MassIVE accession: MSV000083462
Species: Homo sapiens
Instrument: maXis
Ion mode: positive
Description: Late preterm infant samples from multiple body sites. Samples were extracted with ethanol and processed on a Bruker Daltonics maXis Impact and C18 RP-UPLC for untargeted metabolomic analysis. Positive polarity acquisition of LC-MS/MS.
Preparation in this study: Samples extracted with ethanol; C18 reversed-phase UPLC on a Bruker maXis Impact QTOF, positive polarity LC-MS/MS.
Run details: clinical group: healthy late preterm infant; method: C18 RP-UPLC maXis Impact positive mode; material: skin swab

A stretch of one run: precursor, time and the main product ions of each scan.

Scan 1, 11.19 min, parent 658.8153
20-100%: 117.091, 175.132, 233.178, 313.198, 331.209, 351.227, 371.245, 380.248, 380.751, 389.252, 409.268, 409.769, 429.281, 438.290, 438.793, 447.295, 448.300, 467.312, 467.815, 496.330, 496.834, 505.337, 525.354, 525.857, 554.372, 563.377, 583.390, 621.420.

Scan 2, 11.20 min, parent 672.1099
20-100%: 668.127, 668.461, 668.795, 669.129. 5-20%: 505.337, 563.373, 621.422, 667.796, 669.450. 0-5%: 157.103, 232.112, 249.064, 270.871, 307.104, 309.103, 365.143, 423.190, 447.293, 481.234, 597.319.

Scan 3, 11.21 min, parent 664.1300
20-100%: 117.091, 175.135, 186.125, 233.177, 313.201, 351.224, 371.240, 380.247, 389.254, 409.268, 409.773, 438.290, 438.791, 447.295, 448.299, 467.312, 467.812, 496.334, 496.833, 505.335, 506.338, 525.353, 525.859, 554.371, 563.381, 564.386, 621.423, 622.424.

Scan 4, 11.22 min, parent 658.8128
20-100%: 117.092, 157.104, 175.133, 186.124, 313.199, 331.211, 351.225, 371.239, 380.247, 380.748, 389.254, 409.269, 409.771, 429.288, 438.290, 438.792, 447.296, 448.299, 467.313, 467.812, 496.329, 496.833, 505.336, 506.341, 525.352, 554.373, 563.376, 621.422.

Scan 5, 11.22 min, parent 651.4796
20-100%: 108.088, 117.092, 175.132, 337.105, 338.108, 505.339. 5-20%: 81.032, 87.046, 99.079, 115.076, 157.123, 166.128, 195.147, 233.177, 291.219, 371.237, 389.253, 429.285, 447.294, 563.379, 564.383, 621.417, 622.433, 648.453, 648.788. 0-5%: 137.106, 157.107, 506.351.

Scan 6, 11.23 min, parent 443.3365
20-100%: 443.337. 5-20%: 352.679, 353.180, 353.680, 441.320. 0-5%: 179.069.

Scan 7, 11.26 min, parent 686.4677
20-100%: 686.468. 5-20%: 157.124, 174.073, 232.117, 337.103, 409.256, 423.203, 496.829, 525.353, 621.424.

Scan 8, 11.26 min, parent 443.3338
20-100%: 352.679, 353.681, 443.337. 5-20%: 353.181, 354.183, 441.326. 0-5%: 354.677, 389.167, 395.977, 399.242.

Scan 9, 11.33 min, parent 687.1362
20-100%: 687.139. 0-5%: 117.092, 175.134, 186.124, 203.090, 313.200, 342.220, 351.223, 380.246, 389.254, 409.272, 409.767, 438.289, 438.791, 445.282, 447.294, 467.312, 495.318, 496.329, 503.322, 505.336, 525.349, 554.374, 561.376, 563.386, 621.418, 679.470, 680.464.

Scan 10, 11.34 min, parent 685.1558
20-100%: 117.091, 174.075, 175.134, 186.124, 232.115, 233.178, 337.111, 351.224, 380.245, 380.756, 389.255, 409.263, 409.772, 438.290, 438.788, 447.300, 467.309, 467.812, 496.336, 496.836, 505.338, 525.352, 563.378, 612.911, 621.420, 622.428, 679.465, 680.474.

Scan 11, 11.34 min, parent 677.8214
20-100%: 337.106, 365.138, 366.141. 5-20%: 117.092, 157.103, 175.134, 288.882, 338.110, 351.229, 371.247, 380.246, 389.251, 400.259, 408.261, 409.275, 409.776, 438.288, 438.792, 439.296, 447.296, 467.309, 467.810, 496.337, 496.837, 505.334, 525.356, 554.372, 563.375.

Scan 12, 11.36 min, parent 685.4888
20-100%: 117.092, 157.106, 175.132, 186.122, 313.197, 337.104, 371.240, 380.242, 380.749, 389.251, 408.257, 409.269, 409.776, 438.287, 438.789, 447.293, 448.300, 467.310, 467.815, 496.337, 496.838, 505.339, 525.352, 554.370, 563.380, 621.427, 679.467, 680.460.
